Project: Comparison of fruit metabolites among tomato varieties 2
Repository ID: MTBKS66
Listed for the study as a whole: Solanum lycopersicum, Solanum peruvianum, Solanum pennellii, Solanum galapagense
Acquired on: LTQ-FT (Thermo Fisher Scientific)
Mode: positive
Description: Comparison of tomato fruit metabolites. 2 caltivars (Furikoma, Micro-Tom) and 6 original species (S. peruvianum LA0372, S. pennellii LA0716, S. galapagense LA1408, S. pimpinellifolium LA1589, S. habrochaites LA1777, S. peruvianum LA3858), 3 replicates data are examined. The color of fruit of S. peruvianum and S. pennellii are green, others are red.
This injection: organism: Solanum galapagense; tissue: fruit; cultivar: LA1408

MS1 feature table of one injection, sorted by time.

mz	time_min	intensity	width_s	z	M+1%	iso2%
271.188	29.68	7.4e3	11	-	-	-
250.209	29.68	5.3e3	18	-	-	-
540.946	29.71	5.9e4	91	-	-	-
810.949	29.78	4.8e3	9	-	-	-
359.747	29.81	1.3e4	15	-	-	-
1124.645	29.81	5.8e3	23	-	-	-
541.280	29.84	2.4e4	26	-	-	-
269.810	29.87	1.4e4	19	-	-	-
143.118	29.87	1.1e4	26	-	-	-
1118.684	29.87	7.0e3	25	-	-	-
381.035	29.90	2.3e4	89	-	-	-
625.253	29.90	1.9e4	8	-	-	-
359.749	29.90	1.1e4	26	-	-	-
294.264	29.90	9.8e3	27	-	-	-
379.042	29.97	7.3e3	25	-	-	-
1139.611	29.97	5.5e3	21	-	-	-
377.041	30.00	7.5e4	102	-	-	-
142.097	30.00	6.1e4	21	1	10	-
1495.791	30.00	1.0e4	21	-	-	-
249.206	30.03	2.8e4	23	-	-	-
239.212	30.03	1.7e4	17	-	-	-
1120.726	30.03	9.8e3	37	-	-	-
541.613	30.03	8.4e3	33	-	-	-
539.615	30.06	1.3e4	32	-	-	-
470.357	30.06	1.1e4	65	-	-	-
382.029	30.12	1.5e4	72	-	-	-
249.206	30.18	2.5e4	9	-	-	-
1103.700	30.18	1.5e4	44	-	-	-
142.097	30.22	5.7e4	20	-	-	-
834.406	30.22	6.5e3	11	-	-	-
379.030	30.22	5.6e3	9	-	-	-
207.159	30.25	1.0e4	17	-	-	-
266.232	30.28	3.8e4	25	-	-	-
541.280	30.28	2.6e4	28	-	-	-
1140.652	30.28	1.6e4	68	-	-	-
541.616	30.28	7.1e3	16	-	-	-
289.237	30.31	7.1e4	10	-	-	-
224.186	30.31	1.2e4	44	-	-	-
380.041	30.31	7.5e3	48	-	-	-
235.175	30.33	4.1e3	15	-	-	-
324.309	30.36	2.0e4	6	-	-	-
316.287	30.38	5.2e4	8	-	-	-
236.184	30.41	6.4e4	17	-	-	-
469.353	30.44	3.5e4	104	-	-	-
758.585	30.44	6.7e3	17	-	-	-
609.240	30.46	6.1e3	44	-	-	-
540.620	30.46	5.6e3	9	-	-	-
541.281	30.49	2.9e4	34	-	-	-
546.278	30.49	8.9e3	40	-	-	-
541.615	30.58	1.1e4	15	-	-	-
142.097	30.61	5.7e4	53	-	-	-
143.118	30.61	1.3e4	35	-	-	-
269.809	30.61	9.7e3	11	-	-	-
609.270	30.65	8.6e4	30	-	-	-
376.042	30.65	3.3e4	15	-	-	-
811.917	30.65	3.3e4	149	-	-	-
810.375	30.65	1.8e4	75	-	-	-
235.179	30.68	3.4e4	24	-	-	-
308.001	30.68	1.7e4	79	-	-	-
610.294	30.68	1.3e4	124	-	-	-
266.232	30.71	3.0e4	30	-	-	-
380.042	30.71	9.5e3	133	-	-	-
391.284	30.71	8.4e3	22	-	-	-
1120.728	30.74	8.2e3	19	-	-	-
539.630	30.77	9.9e3	13	-	-	-
359.748	30.80	1.2e4	35	-	-	-
1124.644	30.80	7.4e3	11	-	-	-
1102.665	30.80	7.2e3	18	-	-	-
759.557	30.80	6.1e3	15	-	-	-
545.943	30.83	1.2e4	18	-	-	-
382.029	30.86	1.3e4	17	-	-	-
294.264	30.86	8.1e3	71	-	-	-
781.556	30.86	6.1e3	15	-	-	-
810.875	30.89	1.2e4	13	-	-	-
1141.654	30.89	8.9e3	20	-	-	-
236.184	30.92	4.6e4	13	-	-	-
299.305	30.92	3.3e4	5	-	-	-
810.432	30.95	1.4e4	139	-	-	-
469.347	30.95	9.3e3	44	-	-	-
249.206	30.98	2.8e4	31	-	-	-
381.035	31.01	2.4e4	18	-	-	-
1119.681	31.01	8.0e3	11	-	-	-
470.357	31.04	1.2e4	47	-	-	-
810.934	31.04	1.2e4	73	2	54	-
758.584	31.04	6.5e3	31	-	-	-
359.742	31.07	1.1e4	18	-	-	-
313.237	31.10	7.4e4	11	-	-	-
377.042	31.10	6.8e4	17	-	-	-
379.039	31.10	6.6e4	17	-	-	-
661.489	31.10	4.3e4	7	-	-	-
266.233	31.10	3.7e4	19	-	-	-
348.274	31.10	1.7e4	9	-	-	-
236.184	31.14	6.6e4	47	-	-	-
541.617	31.14	7.0e3	15	-	-	-
329.232	31.17	8.3e4	7	1	22	-
539.615	31.17	1.4e4	48	-	-	-
1118.688	31.17	6.4e3	19	-	-	-
273.076	31.20	2.2e4	9	-	-	-
249.206	31.26	2.7e4	8	-	-	-
810.876	31.26	1.2e4	13	2	56	-
609.241	31.29	6.5e3	39	-	-	-
376.042	31.32	3.5e4	14	-	-	-
381.035	31.32	2.6e4	22	-	-	-
541.281	31.32	2.6e4	35	-	-	-
810.949	31.32	5.3e3	17	-	-	-
142.097	31.35	5.1e4	26	-	-	-
273.076	31.39	2.1e4	14	-	-	-
1141.657	31.39	9.9e3	10	-	-	-
239.212	31.41	1.5e4	53	-	-	-
612.208	31.44	1.2e4	14	-	-	-
319.299	31.47	1.1e4	6	-	-	-
759.557	31.49	9.7e3	30	-	-	-
236.176	31.49	4.2e3	17	-	-	-
1495.801	31.52	1.2e4	15	-	-	-
224.186	31.54	1.4e4	51	-	-	-
540.604	31.54	1.4e4	15	3	117	-
309.998	31.57	1.8e4	103	-	-	-
198.185	31.57	1.4e4	40	-	-	-
318.295	31.57	5.3e3	7	-	-	-
391.284	31.59	6.7e3	7	-	-	-
142.097	31.62	5.0e4	20	-	-	-
378.038	31.62	3.4e4	226	1	20	-
309.998	31.65	1.3e4	9	-	-	-
273.076	31.68	2.5e4	39	-	-	-
1120.728	31.68	8.9e3	18	-	-	-
1495.799	31.71	1.0e4	7	-	-	-
1101.661	31.71	9.5e3	79	1	65	-
249.206	31.77	3.3e4	18	-	-	-
382.029	31.77	1.5e4	13	-	-	-
1118.686	31.77	1.0e4	84	-	-	-
540.620	31.77	6.6e3	16	-	-	-
811.436	31.80	6.0e3	16	-	-	-
609.241	31.83	6.3e3	24	-	-	-
810.376	31.86	1.5e4	15	1	39	-
236.184	31.90	5.4e4	11	-	-	-
541.615	31.93	8.7e3	33	-	-	-
235.183	31.99	3.2e4	8	-	-	-
236.178	31.99	4.7e3	17	-	-	-
236.184	32.02	7.2e4	11	-	-	-
545.944	32.02	1.1e4	80	-	-	-
266.233	32.05	3.5e4	58	-	-	-
198.185	32.05	1.4e4	51	-	-	-
377.041	32.08	8.2e4	54	-	-	-
142.097	32.08	5.3e4	46	-	-	-
810.878	32.08	1.2e4	43	-	-	-
540.620	32.11	6.3e3	26	-	-	-
249.206	32.14	2.8e4	22	-	-	-
541.274	32.14	7.9e3	26	-	-	-
235.184	32.17	8.7e3	20	-	-	-
313.237	32.23	2.4e4	15	-	-	-
236.184	32.26	6.4e4	27	-	-	-
609.298	32.26	1.7e4	33	-	-	-
540.956	32.26	6.4e3	35	-	-	-
345.227	32.29	6.8e4	13	-	-	-
611.298	32.29	4.8e3	15	-	-	-
714.551	32.32	1.4e4	137	-	-	-
379.039	32.42	7.2e4	7	-	-	-
810.398	32.42	4.6e4	69	-	-	-
811.918	32.42	3.3e4	157	-	-	-
239.212	32.42	1.6e4	53	-	-	-
249.206	32.45	2.5e4	15	-	-	-
541.615	32.45	1.1e4	45	-	-	-
378.039	32.48	3.6e4	13	-	-	-
382.029	32.48	1.5e4	46	-	-	-
143.118	32.48	1.3e4	29	-	-	-
609.240	32.48	5.8e3	31	-	-	-
759.589	32.48	5.3e3	9	-	-	-
381.035	32.51	2.4e4	29	-	-	-
377.045	32.51	6.5e3	24	-	-	-
382.025	32.54	4.1e3	18	-	-	-
249.206	32.57	2.6e4	25	-	-	-
311.222	32.57	1.4e4	11	-	-	-
1139.614	32.57	6.3e3	25	-	-	-
378.020	32.57	4.8e3	13	-	-	-
381.035	32.60	2.2e4	11	-	-	-
287.222	32.60	2.0e4	21	-	-	-
759.545	32.60	7.0e3	22	-	-	-
540.604	32.63	1.8e4	73	-	-	-
309.998	32.66	2.0e4	170	-	-	-
810.446	32.66	8.4e3	27	-	-	-
458.127	32.68	1.4e4	9	-	-	-
1141.657	32.68	8.5e3	42	-	-	-
235.176	32.71	1.2e4	16	-	-	-
610.211	32.71	8.2e3	191	-	-	-
609.270	32.75	1.0e5	107	-	-	-
379.038	32.75	8.3e4	25	-	-	-
266.233	32.75	3.0e4	17	-	-	-
540.938	32.75	1.7e4	16	-	-	-
470.357	32.75	1.4e4	136	-	-	-
541.281	32.77	3.9e4	79	-	-	-
469.347	32.77	8.8e3	96	-	-	-
811.436	32.77	8.3e3	19	-	-	-
818.913	32.80	1.5e4	31	-	-	-
1495.798	32.80	1.3e4	38	-	-	-
228.196	32.83	5.0e4	10	-	-	-
239.212	32.83	1.2e4	12	-	-	-
142.097	32.86	5.3e4	28	-	-	-
1102.665	32.86	8.0e3	34	-	-	-
377.041	32.89	8.1e4	50	-	-	-
1118.722	32.89	3.3e4	263	-	-	-
